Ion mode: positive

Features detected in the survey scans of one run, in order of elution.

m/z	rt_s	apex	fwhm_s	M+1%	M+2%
757.556	455	5.1e3	3	-	-
813.684	455	5.0e3	42	-	-
794.593	455	4.9e3	6	-	-
349.211	456	6.5e4	3	15	-
288.239	456	2.3e4	3	10	-
687.389	456	1.0e4	3	41	44
411.181	456	8.9e3	5	22	-
359.165	456	4.7e3	3	-	-
270.279	456	3.0e4	3	15	-
744.587	456	5.4e3	4	-	-
502.327	456	9.2e3	3	26	-
480.346	457	6.1e4	3	19	5
313.272	457	6.8e4	3	17	2
282.277	457	5.3e4	3	16	-
425.287	457	9.7e3	3	21	-
415.236	457	4.6e3	3	-	-
410.472	458	5.0e3	3	28	-
665.459	459	5.9e3	5	-	-
343.787	459	5.0e3	33	-	-
354.335	459	2.1e4	3	24	-
369.208	459	1.5e4	2	-	-
387.182	460	1.9e4	4	20	31
336.324	460	1.2e4	4	22	-
375.225	460	1.5e4	3	-	-
758.567	461	9.3e4	47	-	-
319.195	461	3.9e4	3	15	-
834.593	461	2.7e4	3	-	-
746.599	461	2.1e4	46	36	-
760.868	461	1.8e4	3	-	-
742.536	461	1.3e4	3	-	-
361.233	461	1.3e4	52	-	-
724.516	461	1.2e4	3	-	-
343.286	461	1.0e4	10	-	-
639.388	461	1.0e4	3	35	48
627.532	461	9.8e3	35	35	-
360.221	461	9.4e3	3	-	-
605.550	461	7.7e3	38	37	-
175.147	461	7.6e3	3	-	-
577.519	461	7.5e3	8	36	-
335.166	461	6.6e3	4	21	-
789.621	461	6.5e3	43	-	-
189.164	461	6.5e3	3	-	-
303.217	461	5.5e3	3	31	-
193.159	461	4.9e3	3	-	-
877.568	461	4.8e3	3	56	-
768.581	462	9.2e4	3	35	9
782.851	462	7.5e4	3	12	-
850.552	462	6.8e4	3	33	8
756.550	462	5.5e4	3	27	-
832.579	462	3.8e4	3	34	-
798.541	462	3.5e4	3	28	6
281.247	462	3.1e4	3	-	-
725.830	462	3.0e4	2	5	-
325.212	462	2.6e4	3	15	-
766.573	462	2.5e4	3	37	-
804.549	462	2.2e4	3	32	-
723.495	462	2.1e4	3	-	-
783.074	462	1.7e4	2	-	-
741.538	462	1.6e4	3	-	-
666.483	462	1.6e4	3	30	-
794.584	462	1.5e4	3	29	-
778.536	462	1.4e4	3	37	-
707.373	462	1.4e4	3	35	35
876.568	462	1.3e4	3	37	20
796.594	462	1.3e4	2	-	-
835.663	462	1.2e4	3	-	-
469.231	462	1.2e4	3	18	-
740.554	462	1.2e4	3	-	-
828.550	462	1.1e4	3	30	-
752.526	462	1.1e4	4	31	-
344.243	462	1.1e4	3	28	16
793.547	462	1.0e4	3	-	-
848.540	462	8.8e3	3	40	-
824.553	462	8.7e3	3	23	-
808.873	462	8.6e3	2	-	-
393.198	462	8.3e3	3	17	-
744.574	462	7.7e3	5	-	-
603.533	462	7.7e3	37	36	-
743.552	462	7.3e3	3	-	-
790.557	462	6.8e3	3	36	-
335.161	462	6.7e3	5	20	-
161.132	462	6.3e3	3	-	-
792.583	462	5.5e3	3	-	-
830.562	462	5.3e3	3	-	-
836.609	462	5.0e3	3	-	-
749.514	462	5.0e3	3	-	-
822.528	462	4.6e3	3	31	-
149.131	462	4.6e3	3	-	-
301.076	462	7.8e3	8	18	-
341.161	462	6.4e3	4	-	-
546.486	462	7.1e3	4	32	-
379.283	463	6.8e3	3	21	-
265.253	463	3.1e4	2	19	-
441.252	463	8.5e3	3	25	-
357.299	463	4.7e4	3	18	-
247.244	463	1.0e4	3	-	-
494.317	463	6.6e3	27	-	-
538.343	464	6.5e3	24	19	-
363.265	464	4.9e3	3	39	-
771.582	464	1.6e4	3	56	-
